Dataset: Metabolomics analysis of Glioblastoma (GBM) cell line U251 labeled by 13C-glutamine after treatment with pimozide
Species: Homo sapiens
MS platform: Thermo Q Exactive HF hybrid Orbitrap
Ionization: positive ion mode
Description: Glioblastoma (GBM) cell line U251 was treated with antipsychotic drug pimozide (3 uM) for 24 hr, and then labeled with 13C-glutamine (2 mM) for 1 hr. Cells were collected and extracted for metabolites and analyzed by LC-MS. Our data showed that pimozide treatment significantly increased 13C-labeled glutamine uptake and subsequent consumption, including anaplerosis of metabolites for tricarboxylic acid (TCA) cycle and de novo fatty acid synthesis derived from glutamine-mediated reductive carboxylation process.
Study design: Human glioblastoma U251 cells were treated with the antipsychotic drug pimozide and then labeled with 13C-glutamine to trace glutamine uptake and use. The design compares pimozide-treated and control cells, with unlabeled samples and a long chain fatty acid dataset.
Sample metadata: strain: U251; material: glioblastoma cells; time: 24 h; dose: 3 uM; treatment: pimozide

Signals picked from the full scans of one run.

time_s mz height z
395 834.644 1.7e5 -
395 796.780 1.4e6 1
395 794.782 1.2e6 -
395 779.844 1.2e6 -
395 750.926 8.9e5 1
395 792.785 5.7e5 -
395 331.924 5.6e5 -
395 760.912 5.4e5 -
395 838.636 4.2e5 -
395 802.772 3.7e5 -
395 220.036 3.6e5 -
395 813.716 3.3e5 -
395 625.310 3.0e5 -
395 859.565 2.6e5 -
395 560.483 2.4e5 -
395 748.929 2.2e5 -
395 192.820 2.2e5 -
395 857.568 1.9e5 -
395 118.889 1.9e5 -
395 241.828 1.8e5 -
395 416.614 1.7e5 -
395 844.626 1.7e5 -
396 758.914 1.2e6 -
396 123.044 1.0e6 -
396 771.856 9.3e5 1
396 800.774 8.7e5 -
396 817.709 8.3e5 -
396 781.841 6.0e5 -
396 119.049 5.8e5 -
396 147.044 5.6e5 -
396 257.992 4.5e5 -
396 605.381 3.6e5 -
396 595.915 3.2e5 -
396 842.631 3.1e5 -
396 333.922 3.0e5 -
396 91.054 2.9e5 -
396 627.307 2.9e5 -
396 769.858 2.4e5 -
396 95.049 2.4e5 -
396 613.846 2.1e5 -
396 783.837 2.0e5 -
396 606.380 3.3e5 -
396 379.908 3.1e5 -
396 470.578 2.2e5 -
396 762.908 1.9e5 -
396 394.648 3.2e5 -
396 593.918 2.8e5 -
396 248.781 2.3e5 -
396 592.919 2.2e5 -
396 468.580 2.1e5 -
396 320.715 6.4e5 -
396 318.718 4.4e5 -
396 322.713 4.0e5 -
396 106.086 3.4e5 -
396 396.645 2.7e5 -
396 583.452 1.9e5 -
396 246.783 5.0e5 -
396 103.050 3.3e5 -
396 166.107 1.8e5 -
396 170.854 7.3e5 -
396 244.786 4.0e5 -
396 584.451 2.2e5 -
396 585.450 1.8e5 -
396 729.998 1.3e6 1
396 737.987 1.3e6 -
396 172.851 6.0e5 -
396 739.985 5.7e5 -
396 358.978 4.1e5 -
396 360.975 3.5e5 -
396 759.872 3.2e5 -
396 728.001 3.0e5 -
396 757.873 2.7e5 -
396 761.872 2.6e5 -
396 304.742 2.4e5 -
396 572.987 1.9e5 -
396 356.981 1.9e5 -
396 466.982 1.8e5 -
396 763.870 1.8e5 -
396 573.987 1.7e5 -
397 738.946 6.6e5 -
397 740.944 6.5e5 -
397 736.946 5.5e5 -
397 742.942 3.3e5 -
397 734.951 2.1e5 -
397 744.941 1.8e5 -
397 363.934 1.7e5 -
397 61.053 3.9e5 -
397 203.223 2.4e5 -
397 658.064 2.1e5 -
397 338.049 8.2e5 -
397 719.054 8.0e5 -
397 340.046 6.2e5 -
397 446.053 4.9e5 1
397 707.072 4.4e5 -
397 444.055 4.1e5 1
397 336.052 4.0e5 -
397 499.056 3.4e5 -
397 342.043 2.7e5 -
397 177.043 2.6e5 -
397 285.046 2.4e5 -
397 721.050 2.3e5 -
397 179.040 2.3e5 -
397 660.062 2.1e5 -
397 391.052 2.0e5 -
397 393.049 1.8e5 -
397 722.013 8.7e5 -
397 724.010 3.8e5 -
397 341.007 3.4e5 -
397 504.012 2.5e5 -
397 497.059 2.4e5 -
397 501.053 2.3e5 -
397 290.002 2.3e5 -
397 346.998 2.2e5 -
397 506.008 1.9e5 -
398 665.016 1.8e5 -
398 502.015 1.8e5 1
398 714.017 7.9e5 -
398 722.973 6.4e5 -
398 343.004 6.3e5 -
398 720.976 5.5e5 -
398 724.970 5.5e5 -
398 345.001 5.1e5 -
398 256.820 4.9e5 -
398 196.865 4.5e5 -
398 254.823 3.8e5 -
398 726.968 3.1e5 -
398 347.960 2.9e5 -
398 718.980 2.5e5 -
398 258.817 2.4e5 -
398 349.957 2.3e5 -
398 727.928 2.2e5 -
398 138.906 1.1e6 -
398 140.903 7.5e5 -
398 198.862 4.5e5 -
398 725.932 2.0e5 -
398 314.779 1.8e5 -
398 729.926 1.8e5 -
399 130.050 3.6e5 -
399 232.987 2.5e5 -
399 134.045 7.0e5 -
399 158.044 6.0e5 -
399 180.086 4.0e5 -
399 98.984 6.5e5 -
399 204.063 4.2e5 -
399 208.081 4.0e5 -
399 172.037 3.3e5 -
399 91.054 3.0e5 -
399 144.065 1.9e5 -
400 97.065 6.9e5 -
400 282.278 6.7e5 1
400 280.263 4.3e5 1
400 111.080 4.2e5 -
400 262.128 4.1e5 -
400 184.073 3.2e5 -
400 216.030 3.0e5 -
400 115.075 2.9e5 -
400 219.026 2.8e5 -
400 340.196 2.8e5 1
400 101.059 2.6e5 -
400 277.089 2.6e5 -
400 135.066 2.6e5 -
400 95.049 2.5e5 -
400 146.027 2.5e5 -
400 185.014 2.4e5 -
400 170.117 2.3e5 -
400 230.063 2.3e5 -
400 419.315 2.0e5 -
400 113.059 2.0e5 -
400 139.075 2.0e5 -
400 149.023 1.9e5 -
400 279.158 1.9e5 -
400 263.073 1.9e5 -
400 227.127 1.9e5 -
400 123.080 8.6e5 -
400 169.086 5.2e5 1
400 188.103 4.8e5 -
400 224.128 4.6e5 -
400 192.116 4.4e5 -
400 336.201 3.9e5 1
400 278.159 3.9e5 -
400 176.093 3.6e5 -
400 152.070 3.6e5 -
400 156.138 3.2e5 -
400 204.123 3.2e5 -
400 99.044 3.1e5 -
400 226.045 3.0e5 -
400 296.257 2.9e5 1
400 262.164 2.7e5 -
400 156.102 2.5e5 -
400 172.133 2.5e5 -
400 322.185 2.4e5 -
400 95.085 2.3e5 -
400 109.065 2.2e5 -
400 380.227 2.2e5 -
400 141.091 2.2e5 -
400 334.185 2.2e5 -
400 109.101 2.0e5 -
400 153.091 1.9e5 -
400 222.112 1.8e5 -
400 171.101 1.7e5 -
